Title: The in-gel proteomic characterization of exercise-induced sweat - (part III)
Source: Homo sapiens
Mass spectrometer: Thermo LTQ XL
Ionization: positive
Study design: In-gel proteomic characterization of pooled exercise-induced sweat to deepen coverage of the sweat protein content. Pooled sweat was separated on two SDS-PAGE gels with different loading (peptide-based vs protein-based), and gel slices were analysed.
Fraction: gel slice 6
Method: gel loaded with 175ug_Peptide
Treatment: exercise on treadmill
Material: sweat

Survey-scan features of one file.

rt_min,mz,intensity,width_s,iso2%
51.68,971.499,6.5e3,231,-
51.83,1581.090,1.4e4,185,-
51.83,1589.540,1.1e4,65,-
51.83,780.455,9.0e3,56,-
51.83,1694.403,9.0e3,47,-
51.83,1782.729,8.8e3,83,-
51.83,415.037,7.8e3,102,-
51.83,1699.904,7.6e3,93,-
51.83,526.262,7.4e3,101,-
51.99,1392.137,4.4e4,28,-
51.99,1392.304,3.2e4,28,-
51.99,1391.469,2.9e4,37,-
51.99,1670.360,2.9e4,28,-
51.99,1669.962,2.8e4,28,-
51.99,1670.162,2.7e4,28,-
51.99,1669.760,1.9e4,55,-
51.99,1670.567,1.8e4,46,-
51.99,1582.871,1.7e4,139,-
51.99,1584.318,1.4e4,74,-
51.99,1695.007,1.2e4,55,-
51.99,1396.972,1.2e4,129,-
51.99,1579.091,1.1e4,64,-
51.99,1396.802,1.0e4,64,-
51.99,1586.093,1.0e4,64,-
51.99,1587.758,9.5e3,148,-
52.14,1696.605,1.2e4,64,-
52.14,1686.746,9.9e3,120,-
52.14,1582.984,9.6e3,55,-
52.14,1702.305,8.0e3,92,-
52.14,1693.706,7.2e3,74,-
52.14,1542.099,7.1e3,83,-
52.14,1043.539,5.3e3,92,-
52.29,1586.205,1.3e4,83,-
52.29,1698.411,1.2e4,55,-
52.29,526.310,6.7e3,111,-
52.29,1698.702,5.7e3,64,-
52.44,1589.653,1.5e4,111,-
52.44,1689.806,1.5e4,74,-
52.44,1564.120,1.1e4,46,-
52.44,356.070,9.1e3,92,-
52.60,1696.905,1.2e4,93,-
52.60,1694.305,1.1e4,166,-
52.60,1696.206,9.2e3,148,-
52.60,1591.652,6.7e3,74,-
52.75,1589.432,1.2e4,74,-
52.75,1580.318,1.1e4,46,-
52.75,825.447,9.4e3,157,-
52.75,1578.869,8.4e3,92,-
52.75,1780.977,8.3e3,83,-
52.75,729.378,6.1e3,203,-
52.75,1380.688,5.8e3,56,-
52.91,1693.110,1.2e4,46,-
52.91,1698.810,1.1e4,111,-
52.91,1695.408,1.0e4,111,-
52.91,1700.407,8.0e3,92,-
52.91,771.473,6.3e3,65,-
53.06,945.162,1.5e4,111,-
53.06,1647.882,9.7e3,240,-
53.06,960.021,8.6e3,93,-
53.06,584.802,7.0e3,157,-
53.22,874.481,9.4e3,241,-
53.22,1702.007,8.3e3,111,-
53.22,894.462,5.9e3,139,-
53.37,1692.904,1.2e4,65,-
53.37,1693.405,9.8e3,194,-
53.37,1696.704,8.1e3,65,-
53.37,500.271,4.7e3,83,-
53.52,1402.052,3.4e4,46,-
53.52,1402.454,3.4e4,28,-
53.52,1402.655,2.9e4,28,-
53.52,1402.254,2.0e4,28,-
53.52,1697.709,1.4e4,56,-
53.52,1690.906,1.2e4,74,-
53.52,1407.655,1.1e4,56,-
53.52,1697.606,1.0e4,157,-
53.52,1696.511,9.8e3,83,-
53.52,1408.053,8.9e3,46,-
53.52,1401.852,8.8e3,65,-
53.52,1590.314,8.5e3,176,-
53.52,648.285,5.2e3,157,-
53.68,1407.853,2.2e4,37,-
53.68,1699.106,8.7e3,83,-
53.83,1688.406,1.7e4,129,-
53.83,1694.706,1.2e4,65,-
53.83,909.497,7.6e3,222,-
53.98,1691.103,1.6e4,139,-
53.98,1583.750,1.5e4,74,-
53.98,1694.505,1.2e4,102,-
53.98,601.319,8.6e3,333,-
53.98,1589.985,8.6e3,56,-
53.98,1252.629,8.5e3,148,-
53.98,1588.871,7.9e3,129,-
53.98,1700.706,6.8e3,56,-
54.14,1596.523,2.0e4,74,-
54.14,1583.988,2.0e4,102,-
54.14,1590.095,1.5e4,101,-
54.14,1691.009,1.5e4,56,-
54.14,1692.805,1.5e4,129,-
54.14,1691.205,1.4e4,65,-
54.14,1592.320,1.2e4,56,-
